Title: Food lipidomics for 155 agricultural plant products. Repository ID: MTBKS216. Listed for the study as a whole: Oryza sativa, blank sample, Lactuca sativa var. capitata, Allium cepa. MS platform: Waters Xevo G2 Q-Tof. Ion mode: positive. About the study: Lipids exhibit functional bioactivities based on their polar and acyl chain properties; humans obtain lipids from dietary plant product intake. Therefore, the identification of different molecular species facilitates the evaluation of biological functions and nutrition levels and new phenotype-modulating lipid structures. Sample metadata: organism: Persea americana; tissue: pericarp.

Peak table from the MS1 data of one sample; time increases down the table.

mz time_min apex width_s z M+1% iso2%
872.766 8.36 2.2e6 11 1 57 17
913.793 8.36 7.5e4 11 1 75 -
874.126 8.36 4.4e4 9 - - -
873.655 8.36 2.5e4 11 - - -
873.088 8.36 1.2e4 9 - - -
877.732 8.36 8.8e3 11 - - -
943.812 8.40 3.0e3 13 - - -
808.735 8.44 3.8e3 17 - - -
898.783 8.47 1.2e6 8 1 61 18
939.810 8.47 4.7e4 8 1 81 -
860.766 8.50 3.4e4 10 1 60 18
834.751 8.50 1.7e4 17 1 62 -
903.738 8.50 8.9e3 6 - - -
796.737 8.50 7.8e3 8 1 50 -
946.839 8.50 3.0e3 10 - - -
864.783 8.54 2.5e4 6 - - -
822.752 8.57 6.0e5 8 1 55 18
886.782 8.57 1.3e4 15 - - -
994.852 8.57 3.3e3 15 - - -
848.767 8.60 3.4e6 9 1 58 17
889.794 8.60 8.7e4 9 1 68 24
849.084 8.60 1.5e4 9 - - -
964.850 8.60 3.6e3 11 - - -
879.788 8.68 5.8e3 15 - - -
874.784 8.71 3.8e6 11 1 61 18
875.154 8.71 1.6e5 8 - - -
876.145 8.71 1.1e5 8 - - -
915.811 8.71 9.1e4 8 1 71 24
877.121 8.71 4.4e4 8 - - -
990.868 8.71 4.1e3 11 - - -
963.659 8.71 3.1e3 8 1 73 -
1004.880 8.71 3.1e3 10 - - -
686.642 8.78 1.9e4 9 1 50 -
900.951 8.78 8.0e3 7 - - -
836.768 8.78 7.0e3 11 - - -
900.798 8.81 2.0e6 13 1 69 21
941.825 8.81 6.5e4 8 1 77 29
994.853 8.81 6.4e3 7 1 80 -
914.814 8.81 4.8e3 10 - - -
1016.883 8.81 3.0e3 10 1 62 -
862.780 8.85 5.7e4 10 1 57 17
905.759 8.85 1.0e4 8 1 71 -
926.810 8.89 2.1e4 8 1 68 28
391.284 8.89 4.1e3 12 - - -
419.314 8.89 3.3e3 10 - - -
888.797 8.92 6.0e4 8 1 63 -
838.785 8.92 2.9e3 10 1 59 -
824.765 8.95 4.2e5 8 1 56 18
865.793 8.95 2.0e4 8 1 78 -
850.781 8.99 2.6e6 8 1 56 17
891.809 8.99 7.1e4 8 1 67 25
851.233 8.99 3.3e3 6 - - -
876.797 9.06 4.8e6 9 1 63 19
877.169 9.06 2.2e5 9 - - -
878.159 9.06 1.5e5 9 - - -
917.824 9.06 1.0e5 9 1 68 23
577.517 9.06 5.3e3 9 - - -
992.880 9.06 3.2e3 14 1 46 -
967.673 9.06 3.1e3 13 - - -
876.401 9.06 3.1e3 9 - - -
1007.897 9.06 2.8e3 11 - - -
902.812 9.13 2.7e6 10 1 60 18
903.193 9.13 1.0e5 8 1 69 -
903.705 9.13 3.4e4 10 - - -
903.139 9.13 1.4e4 8 - - -
903.964 9.13 9.8e3 6 - - -
603.535 9.13 3.3e3 13 - - -
943.839 9.16 6.7e4 10 1 77 -
902.710 9.16 2.0e4 12 - - -
916.829 9.16 5.6e3 10 - - -
991.684 9.16 2.8e3 10 1 64 -
908.764 9.20 5.7e3 16 - - -
972.854 9.20 4.0e3 10 1 61 -
928.829 9.23 5.0e4 9 1 64 29
908.775 9.23 6.7e3 9 - - -
692.631 9.26 1.4e4 7 1 48 15
864.798 9.26 1.3e4 8 1 53 18
890.814 9.33 2.0e4 7 1 65 22
706.646 9.33 5.1e3 9 1 52 -
870.786 9.38 3.2e3 6 1 65 25
978.860 9.40 3.0e3 6 - - -
992.837 9.45 3.6e4 9 1 77 29
1033.864 9.45 4.4e3 12 - - -
893.827 9.45 2.8e3 7 1 87 25
852.796 9.47 2.7e4 7 1 62 20
1034.883 9.47 3.1e3 7 1 68 -
878.810 9.49 2.4e5 9 1 61 20
919.837 9.49 1.6e4 7 1 85 -
883.769 9.49 9.6e3 7 1 50 -
904.825 9.56 4.7e5 8 1 61 20
945.851 9.56 1.9e4 9 1 91 -
909.780 9.56 9.9e3 9 1 58 21
930.840 9.60 9.4e4 9 1 64 24
397.379 9.63 5.8e3 9 - - -
972.876 9.63 3.8e3 13 - - -
694.644 9.65 3.4e4 10 1 55 11
971.868 9.69 3.3e3 12 - - -
901.700 9.78 2.9e3 11 - - -
857.732 9.81 2.8e3 7 - - -
419.314 9.83 6.8e3 137 - - -
